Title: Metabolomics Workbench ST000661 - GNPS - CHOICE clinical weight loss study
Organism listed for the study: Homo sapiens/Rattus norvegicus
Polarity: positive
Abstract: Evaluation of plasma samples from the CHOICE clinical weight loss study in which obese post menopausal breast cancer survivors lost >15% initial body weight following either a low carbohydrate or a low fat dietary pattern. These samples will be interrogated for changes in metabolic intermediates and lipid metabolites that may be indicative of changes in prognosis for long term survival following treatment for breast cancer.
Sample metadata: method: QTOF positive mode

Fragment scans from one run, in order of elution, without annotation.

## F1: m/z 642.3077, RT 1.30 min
104.108:6.04; 236.984:2.28; 343.195:16.39; 463.191:5.09; 479.182:2.93; 523.218:2.26; 526.265:8.50; 526.292:2.26; 582.285:30.30; 642.304:100.00

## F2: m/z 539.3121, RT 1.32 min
104.108:13.64; 125.001:10.22; 184.075:45.17; 240.098:8.97; 319.197:8.28; 371.051:8.92; 443.263:4.88; 502.336:22.34; 521.005:6.61; 539.312:100.00

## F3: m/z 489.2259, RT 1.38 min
59.064:53.96; 116.968:3.31; 195.038:8.73; 237.082:4.71; 341.113:1.81; 362.961:3.74; 412.167:3.98; 429.021:4.06; 429.098:3.05; 489.228:100.00

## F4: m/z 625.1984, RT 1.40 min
116.968:10.51; 152.988:1.77; 195.036:100.00; 237.084:8.25; 371.052:3.44; 425.165:1.77; 431.112:6.08; 565.173:2.89; 607.058:3.52; 625.205:39.14

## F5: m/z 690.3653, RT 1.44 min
184.074:41.58; 478.331:4.62; 494.739:1.03; 494.778:2.06; 496.340:100.00; 518.337:1.27; 630.202:1.81; 649.332:1.31; 690.372:22.72

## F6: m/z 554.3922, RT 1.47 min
184.073:47.68; 413.271:1.59; 478.332:3.50; 496.339:100.00; 537.413:1.01; 554.391:10.23

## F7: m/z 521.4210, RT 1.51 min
104.108:14.33; 184.073:61.65; 185.078:19.47; 232.983:33.19; 461.190:100.00; 462.257:23.08; 467.398:8.76; 503.332:34.99; 503.405:16.96; 521.421:66.42

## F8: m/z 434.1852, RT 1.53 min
58.070:2.76; 116.969:15.89; 134.037:100.00; 195.041:10.14; 196.042:10.16; 374.934:2.81; 378.095:5.65; 383.698:5.69; 434.189:47.63

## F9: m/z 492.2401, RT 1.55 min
59.063:18.14; 59.070:4.53; 390.976:100.00; 390.992:13.33; 411.100:13.67; 451.160:14.32; 492.244:26.17

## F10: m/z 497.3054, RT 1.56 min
86.099:4.95; 104.109:21.98; 105.111:6.15; 125.000:6.57; 184.074:100.00; 185.077:31.31; 314.277:5.66; 420.260:2.38; 479.334:40.64; 495.773:4.73

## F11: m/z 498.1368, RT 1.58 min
104.109:20.75; 125.002:17.58; 166.064:9.84; 184.074:100.00; 185.077:18.94; 186.074:11.57; 313.277:20.70; 479.338:29.19; 480.337:13.53; 496.337:22.57

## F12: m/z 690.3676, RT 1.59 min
104.108:2.49; 184.074:10.49; 478.329:5.35; 496.341:100.00; 690.369:13.99

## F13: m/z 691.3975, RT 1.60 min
104.109:2.36; 184.074:8.76; 185.077:1.82; 478.331:1.47; 479.332:5.50; 496.341:27.08; 497.344:100.00

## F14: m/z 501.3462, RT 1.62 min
117.004:25.25; 442.274:49.06; 459.165:100.00

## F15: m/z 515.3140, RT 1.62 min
104.109:15.55; 162.946:2.95; 313.273:4.05; 316.951:2.14; 419.189:2.40; 431.187:5.77; 478.261:4.45; 478.330:18.77; 485.782:5.79; 515.315:100.00

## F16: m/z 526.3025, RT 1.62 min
104.107:5.12; 184.070:17.04; 203.007:21.47; 485.297:22.13; 526.305:100.00

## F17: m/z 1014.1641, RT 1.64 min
104.109:3.22; 313.272:3.57; 459.249:29.18; 510.349:2.23; 518.321:100.00; 519.329:13.05; 599.438:1.89; 775.999:2.39; 1004.199:3.26; 1014.155:69.24

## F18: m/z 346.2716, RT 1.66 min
115.130:20.10; 124.964:20.95; 172.990:22.58; 194.024:54.37; 204.099:20.08; 258.037:80.24; 284.017:100.00; 286.173:44.88; 302.033:94.95; 328.009:70.68

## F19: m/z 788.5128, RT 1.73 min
104.111:2.42; 184.072:6.32; 195.037:2.64; 372.242:1.48; 544.343:4.25; 594.379:20.68; 728.313:22.40; 728.392:2.75; 730.469:3.54; 788.507:100.00

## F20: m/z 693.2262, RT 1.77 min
217.018:7.46; 457.153:22.46; 499.200:100.00; 693.230:43.04

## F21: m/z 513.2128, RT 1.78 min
187.013:2.08; 250.986:14.06; 393.174:1.05; 455.699:2.24; 457.152:100.00; 513.214:38.28

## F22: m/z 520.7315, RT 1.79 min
104.107:11.38; 125.000:37.40; 184.071:98.33; 184.088:30.25; 278.243:55.80; 414.321:90.77; 457.166:47.69; 502.312:100.00; 502.392:74.97

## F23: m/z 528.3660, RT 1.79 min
86.099:2.23; 104.110:6.69; 161.022:4.06; 339.304:8.85; 425.248:8.49; 425.263:2.20; 469.291:68.41; 487.307:2.36; 498.802:4.77; 528.364:100.00

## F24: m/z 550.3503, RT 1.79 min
59.064:12.30; 59.077:3.17; 125.001:2.70; 183.043:3.43; 184.074:65.72; 229.003:4.92; 435.171:20.92; 491.224:5.01; 491.244:2.90; 550.351:100.00

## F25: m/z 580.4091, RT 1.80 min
104.108:2.42; 184.073:14.89; 459.201:1.22; 497.087:1.98; 504.342:6.31; 522.356:100.00; 539.138:1.52; 550.163:2.87; 580.404:10.64

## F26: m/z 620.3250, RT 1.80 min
104.109:5.49; 162.949:3.41; 184.071:6.93; 321.211:8.47; 445.205:5.80; 457.206:6.79; 501.226:2.93; 504.271:5.81; 560.298:12.89; 620.324:100.00

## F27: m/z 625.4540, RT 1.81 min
104.109:11.63; 184.073:16.11; 184.083:3.00; 185.077:1.81; 195.041:4.63; 237.086:2.04; 431.118:5.51; 528.326:6.10; 584.259:3.21; 625.453:100.00

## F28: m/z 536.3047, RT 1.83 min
59.064:5.50; 147.021:5.91; 165.030:10.00; 183.041:12.94; 229.004:31.52; 379.109:11.04; 435.169:100.00; 476.212:6.49; 478.200:4.15; 491.235:46.88

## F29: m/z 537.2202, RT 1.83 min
229.005:9.36; 232.985:14.59; 343.196:37.55; 343.219:5.59; 435.157:6.71; 436.173:26.68; 477.184:62.06; 477.221:5.49; 495.205:5.59; 537.221:100.00

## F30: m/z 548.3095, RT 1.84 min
162.957:5.00; 184.073:21.01; 407.317:4.37; 444.333:2.25; 489.236:20.07; 489.272:2.95; 492.273:2.11; 507.266:2.60; 507.340:3.41; 548.311:100.00

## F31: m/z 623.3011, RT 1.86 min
104.107:11.49; 184.071:24.39; 185.084:5.37; 191.121:7.07; 343.198:33.57; 371.047:5.35; 429.269:8.48; 473.119:5.09; 513.213:3.97; 623.296:100.00

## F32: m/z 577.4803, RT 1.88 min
319.198:2.52; 463.376:2.62; 467.151:3.47; 517.215:6.70; 517.383:2.77; 541.471:2.83; 559.367:4.95; 559.464:7.83; 560.213:4.26; 577.481:100.00

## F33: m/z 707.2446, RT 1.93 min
217.019:10.16; 324.908:2.82; 427.013:15.89; 455.728:1.29; 457.152:100.00; 497.247:1.44; 511.600:1.17; 513.217:44.78; 651.174:1.32; 707.243:65.23

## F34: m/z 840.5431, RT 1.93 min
104.107:2.21; 457.164:1.54; 504.275:1.62; 532.335:5.83; 560.311:7.69; 646.396:7.34; 737.185:1.96; 840.539:100.00

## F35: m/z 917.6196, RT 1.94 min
104.116:1.46; 532.333:4.41; 725.977:5.15; 917.624:100.00

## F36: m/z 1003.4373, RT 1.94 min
296.959:0.67; 457.152:38.89; 510.352:0.87; 511.357:1.31; 513.210:39.55; 667.148:14.86; 667.188:0.67; 1003.441:100.00

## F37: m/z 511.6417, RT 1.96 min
86.099:4.75; 104.109:23.34; 105.112:6.33; 125.001:7.85; 184.074:100.00; 185.076:30.63; 328.293:6.19; 434.274:2.46; 493.348:46.59; 509.741:5.69

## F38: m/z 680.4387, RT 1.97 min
104.106:6.37; 184.074:19.54; 203.012:7.76; 488.769:9.53; 540.322:93.31; 548.295:4.78; 591.178:7.72; 620.295:7.34; 650.246:6.94; 680.447:100.00

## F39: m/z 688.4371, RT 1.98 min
116.970:2.23; 184.074:18.87; 195.035:14.53; 445.207:20.86; 496.755:35.60; 510.354:5.58; 548.299:65.62; 548.328:10.13; 628.301:3.10; 688.431:100.00

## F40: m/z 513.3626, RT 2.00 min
104.108:3.95; 105.113:3.87; 184.072:15.86; 185.078:9.63; 186.078:7.83; 187.077:4.61; 232.980:4.80; 457.153:81.93; 495.356:5.97; 513.364:100.00

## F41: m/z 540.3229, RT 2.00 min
104.109:16.81; 203.008:2.61; 372.071:7.06; 482.356:16.08; 505.423:16.47; 532.332:16.89; 540.321:100.00

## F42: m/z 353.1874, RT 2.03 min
83.051:17.52; 127.085:5.42; 147.118:6.57; 148.889:11.41; 159.025:4.85; 211.055:5.46; 232.982:33.20; 250.994:7.06; 293.006:30.37; 353.188:100.00

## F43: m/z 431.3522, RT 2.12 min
116.967:25.37; 134.978:3.35; 152.989:2.47; 195.036:64.55; 237.083:100.00; 413.102:1.55; 413.178:1.03; 413.338:8.12; 431.352:11.39

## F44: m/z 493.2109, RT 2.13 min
215.143:6.09; 223.051:9.04; 271.205:8.81; 279.113:11.74; 321.028:19.34; 335.177:19.56; 377.092:43.55; 431.791:2.54; 433.021:2.60; 433.155:100.00

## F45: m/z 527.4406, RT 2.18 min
59.065:7.39; 184.072:28.39; 185.076:25.57; 186.077:19.23; 457.150:100.00; 467.203:6.29; 486.296:6.41; 509.283:5.55; 509.389:6.06; 527.440:48.06

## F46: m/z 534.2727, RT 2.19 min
236.976:11.71; 244.998:8.44; 377.089:32.01; 433.150:88.04; 433.179:6.60; 474.245:27.61; 489.222:5.61; 492.260:5.62; 493.214:39.43; 534.274:100.00

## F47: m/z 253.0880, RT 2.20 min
59.064:41.53; 88.938:2.50; 114.954:2.79; 116.969:80.47; 134.979:6.68; 152.989:2.96; 195.036:100.00; 253.089:9.91

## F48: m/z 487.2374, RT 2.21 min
146.871:6.88; 217.100:5.74; 232.984:19.34; 235.111:8.26; 281.072:10.19; 324.909:16.43; 427.013:100.00; 443.317:4.83; 445.027:10.52; 487.238:35.69

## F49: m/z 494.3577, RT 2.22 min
86.098:1.70; 104.106:1.59; 295.199:1.98; 393.141:4.03; 434.158:2.61; 451.749:2.88; 453.181:100.00; 471.194:13.07; 477.405:2.51; 494.356:58.59

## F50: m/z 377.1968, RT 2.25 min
294.264:1.02; 295.195:100.00; 313.207:10.49; 336.221:7.62; 377.199:5.83

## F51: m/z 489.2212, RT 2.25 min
146.872:2.81; 148.889:6.10; 190.934:2.91; 232.983:62.06; 294.998:14.89; 295.136:2.90; 295.194:7.14; 387.116:2.49; 429.138:10.47; 489.225:100.00

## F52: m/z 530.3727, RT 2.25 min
232.984:25.10; 336.153:1.62; 341.303:2.61; 341.314:2.35; 387.119:1.63; 471.291:11.90; 489.225:100.00; 489.328:1.59; 507.233:6.14; 530.376:36.04

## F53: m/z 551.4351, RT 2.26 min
184.074:3.51; 232.982:6.07; 295.195:100.00; 313.208:20.50; 341.302:3.31; 489.219:2.64; 490.232:6.60; 491.225:24.23; 491.342:7.05; 551.434:70.12

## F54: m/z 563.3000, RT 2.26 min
59.064:11.20; 59.073:4.78; 162.952:1.77; 339.249:3.82; 435.165:8.65; 503.185:15.52; 504.264:15.53; 563.307:100.00

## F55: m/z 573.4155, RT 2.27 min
195.039:5.98; 453.184:16.80; 471.196:4.07; 513.208:1.62; 513.225:1.62; 513.280:2.43; 513.330:10.08; 555.303:1.68; 571.609:1.71; 573.416:100.00

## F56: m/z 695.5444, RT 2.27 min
469.307:5.06; 525.378:9.07; 580.537:17.70; 581.434:11.15; 617.465:5.36; 634.419:5.44; 635.425:20.53; 637.492:57.81; 653.425:5.52; 695.549:100.00

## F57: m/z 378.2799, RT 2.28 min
119.018:1.00; 295.197:39.84; 296.198:100.00; 313.199:2.43; 314.208:12.66; 314.228:1.63; 332.227:1.67; 337.224:8.00

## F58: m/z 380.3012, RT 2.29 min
101.062:5.56; 149.024:12.83; 150.029:6.10; 279.214:100.00; 297.195:1.91; 297.228:19.08; 339.267:8.15; 339.288:4.08; 380.301:4.32

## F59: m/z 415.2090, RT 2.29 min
295.195:74.71; 296.207:2.77; 303.084:9.99; 313.205:11.27; 355.161:5.30; 355.214:13.53; 355.232:2.27; 355.252:3.03; 355.266:5.68; 415.207:100.00

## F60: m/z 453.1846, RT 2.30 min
195.062:3.80; 217.017:32.03; 259.063:100.00; 295.187:14.01; 451.682:5.78; 453.182:68.60

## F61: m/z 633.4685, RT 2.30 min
295.193:2.95; 542.131:2.67; 551.424:6.72; 571.615:2.74; 573.240:5.48; 573.261:4.11; 573.416:100.00; 591.421:6.61; 592.403:5.22; 616.187:2.84

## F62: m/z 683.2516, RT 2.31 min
146.875:3.09; 195.039:2.67; 232.984:3.16; 324.907:11.96; 425.674:5.27; 427.014:100.00; 445.021:10.48; 554.343:7.89; 554.825:4.51; 683.251:78.96

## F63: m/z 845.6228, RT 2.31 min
184.075:13.45; 195.037:1.81; 485.342:1.43; 547.353:6.07; 651.425:8.28; 651.443:23.43; 785.404:14.55; 785.435:9.09; 827.529:7.46; 845.615:100.00

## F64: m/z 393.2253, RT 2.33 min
57.073:1.04; 149.023:100.00; 167.033:8.93; 195.036:5.79; 198.983:3.90; 217.020:4.07; 292.199:2.36; 333.235:10.09; 376.261:65.28

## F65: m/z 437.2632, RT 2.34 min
59.063:14.73; 59.070:3.16; 195.034:15.30; 256.961:13.17; 295.194:100.00; 314.991:14.59; 336.219:15.06; 377.197:42.55; 396.278:4.09; 407.180:12.43

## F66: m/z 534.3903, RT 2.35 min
86.096:0.75; 104.111:3.31; 195.035:3.40; 223.049:3.63; 439.122:6.23; 493.205:1.80; 534.386:100.00

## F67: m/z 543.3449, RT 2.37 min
104.109:11.33; 240.101:2.23; 323.222:1.58; 341.305:3.81; 447.218:2.36; 459.221:4.71; 506.292:3.88; 506.360:18.20; 513.806:8.14; 543.346:100.00

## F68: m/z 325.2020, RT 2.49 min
97.106:70.29; 283.187:24.01; 307.236:100.00

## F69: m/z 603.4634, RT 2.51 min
195.037:1.47; 219.176:12.42; 321.211:100.00; 339.221:8.82; 542.215:1.61; 603.466:66.65

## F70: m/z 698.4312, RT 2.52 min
195.036:15.54; 427.011:6.49; 428.012:8.67; 504.306:7.06; 515.372:30.03; 526.178:6.01; 582.248:26.54; 638.309:40.36; 639.364:38.40; 698.436:100.00

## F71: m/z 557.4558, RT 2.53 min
232.985:14.18; 317.176:1.52; 321.218:6.13; 511.477:7.74; 516.246:42.21; 557.460:100.00

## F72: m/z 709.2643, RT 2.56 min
146.875:3.31; 184.073:3.71; 232.984:9.58; 324.904:17.70; 366.952:2.33; 427.011:100.00; 429.874:2.52; 445.032:6.73; 581.240:3.66; 709.267:76.56

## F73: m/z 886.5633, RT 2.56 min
321.212:12.47; 539.379:4.43; 659.267:2.02; 660.270:0.87; 660.296:0.72; 668.391:20.02; 668.433:3.63; 826.362:0.97; 850.505:0.98; 886.561:100.00

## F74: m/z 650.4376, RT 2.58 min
147.118:2.68; 184.073:27.49; 239.046:3.04; 337.025:21.25; 393.087:18.80; 469.120:11.17; 525.179:35.23; 581.244:40.21; 637.308:4.05; 650.435:100.00

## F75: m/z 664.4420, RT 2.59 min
184.073:67.84; 185.078:1.74; 219.173:13.23; 446.157:40.47; 659.290:100.00

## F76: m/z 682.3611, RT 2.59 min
337.025:0.79; 393.088:0.95; 469.120:0.66; 525.182:2.40; 581.243:11.71; 637.304:22.64; 680.203:1.09; 682.363:100.00

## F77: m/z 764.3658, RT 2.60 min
181.028:2.02; 227.043:2.33; 313.120:2.29; 369.180:10.61; 637.301:1.86; 652.272:2.63; 708.304:12.07; 708.333:2.66; 761.956:1.22; 764.372:100.00

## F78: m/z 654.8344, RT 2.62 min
337.025:5.23; 393.086:5.66; 469.118:3.11; 525.179:13.76; 526.181:1.83; 581.243:51.56; 582.245:10.74; 635.287:1.04; 637.305:100.00; 638.309:32.64

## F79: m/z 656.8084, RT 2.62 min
337.021:7.04; 525.180:17.82; 527.185:7.86; 581.244:50.10; 582.245:13.34; 583.248:34.84; 637.304:92.92; 639.310:100.00; 654.328:10.36; 656.811:17.00

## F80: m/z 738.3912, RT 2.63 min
102.094:7.60; 525.181:6.93; 555.401:1.66; 581.244:25.83; 637.306:59.67; 637.360:1.33; 659.287:3.80; 720.281:1.41; 720.298:3.30; 738.395:100.00

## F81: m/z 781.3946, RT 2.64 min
369.181:3.85; 660.293:9.16; 662.254:3.14; 696.341:2.34; 708.301:13.12; 718.332:3.12; 721.291:4.38; 740.259:3.90; 764.366:100.00; 781.397:24.55

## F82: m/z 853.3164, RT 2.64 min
217.018:34.50; 637.316:0.98; 657.200:1.16; 659.287:61.28; 793.225:1.63; 853.311:100.00

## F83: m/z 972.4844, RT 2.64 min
525.177:1.72; 581.242:14.98; 637.305:100.00; 654.331:27.42; 972.483:21.22

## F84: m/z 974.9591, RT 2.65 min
525.177:2.87; 581.240:17.40; 637.304:100.00; 638.308:3.63; 639.315:4.78; 654.327:12.21; 656.795:2.89; 659.286:67.38; 966.450:4.36; 974.953:69.58

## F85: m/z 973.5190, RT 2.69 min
525.182:2.30; 581.242:15.04; 582.246:11.26; 583.247:3.11; 637.305:100.00; 638.309:87.89; 639.311:26.20; 654.331:26.81; 655.335:23.39; 656.339:7.48

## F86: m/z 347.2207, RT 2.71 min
110.977:0.88; 116.967:2.72; 124.992:0.94; 195.036:7.61; 211.022:1.22; 311.222:5.92; 347.225:100.00

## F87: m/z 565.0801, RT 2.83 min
116.970:3.37; 195.036:23.93; 268.950:3.20; 310.998:5.31; 329.008:14.76; 353.045:2.17; 369.881:1.03; 369.918:1.03; 371.055:100.00; 565.083:8.07

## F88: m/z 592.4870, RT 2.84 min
279.231:10.38; 377.090:38.60; 403.354:24.95; 403.377:9.98; 433.156:45.97; 539.440:17.31; 557.455:99.71; 574.473:9.92; 575.473:100.00; 592.479:72.22

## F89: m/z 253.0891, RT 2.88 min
59.064:48.19; 88.939:2.67; 114.953:3.79; 116.968:79.44; 134.979:6.64; 152.988:3.05; 195.036:100.00; 253.090:10.52

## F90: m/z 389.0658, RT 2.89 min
116.969:33.96; 134.979:4.62; 152.989:2.33; 195.036:100.00; 329.008:1.75; 371.054:18.07; 389.065:6.73

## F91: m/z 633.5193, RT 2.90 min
59.063:29.14; 116.965:5.86; 195.034:10.09; 571.182:8.63; 633.519:100.00

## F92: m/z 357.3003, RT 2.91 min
55.055:5.49; 67.054:6.06; 81.068:6.67; 138.971:13.09; 265.253:71.34; 339.291:100.00; 339.317:6.82

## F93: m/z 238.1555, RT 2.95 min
84.083:32.98; 116.969:100.00; 117.971:52.44; 134.981:15.92; 137.035:20.04; 195.034:56.45; 196.040:63.28; 196.116:17.26; 196.141:28.30; 221.156:15.28

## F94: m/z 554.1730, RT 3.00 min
207.033:9.51; 223.064:27.32; 266.998:47.56; 281.051:25.68; 297.087:10.00; 341.015:8.34; 355.069:84.47; 371.102:100.00; 537.153:15.32; 554.165:11.77

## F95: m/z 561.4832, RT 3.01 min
67.058:1.80; 207.049:0.63; 217.023:4.11; 281.052:0.74; 377.337:0.86; 417.375:3.60; 525.481:7.07; 543.469:9.92; 543.492:2.05; 561.485:100.00

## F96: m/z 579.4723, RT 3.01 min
57.077:7.59; 59.061:7.72; 59.070:11.32; 109.104:6.30; 125.130:6.74; 185.117:8.20; 329.269:14.58; 435.375:8.39; 543.471:40.60; 561.482:100.00

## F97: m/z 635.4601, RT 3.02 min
59.065:0.99; 151.075:2.37; 337.202:2.36; 353.188:6.03; 355.216:27.42; 373.223:5.78; 617.146:3.19; 633.389:3.23; 635.455:100.00

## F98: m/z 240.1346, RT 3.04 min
84.083:15.05; 85.040:72.42; 105.037:11.21; 116.971:17.75; 127.086:100.00; 158.008:27.49; 164.078:21.02; 195.035:22.91; 198.092:15.39; 222.187:32.61

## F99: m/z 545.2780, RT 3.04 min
165.029:3.16; 183.042:26.34; 229.003:44.02; 379.108:8.89; 435.171:100.00; 435.202:7.84

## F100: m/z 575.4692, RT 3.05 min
171.106:5.01; 199.034:2.16; 217.023:3.38; 279.230:3.84; 381.300:4.49; 389.332:3.02; 503.431:3.44; 539.447:8.89; 557.451:30.74; 575.463:100.00
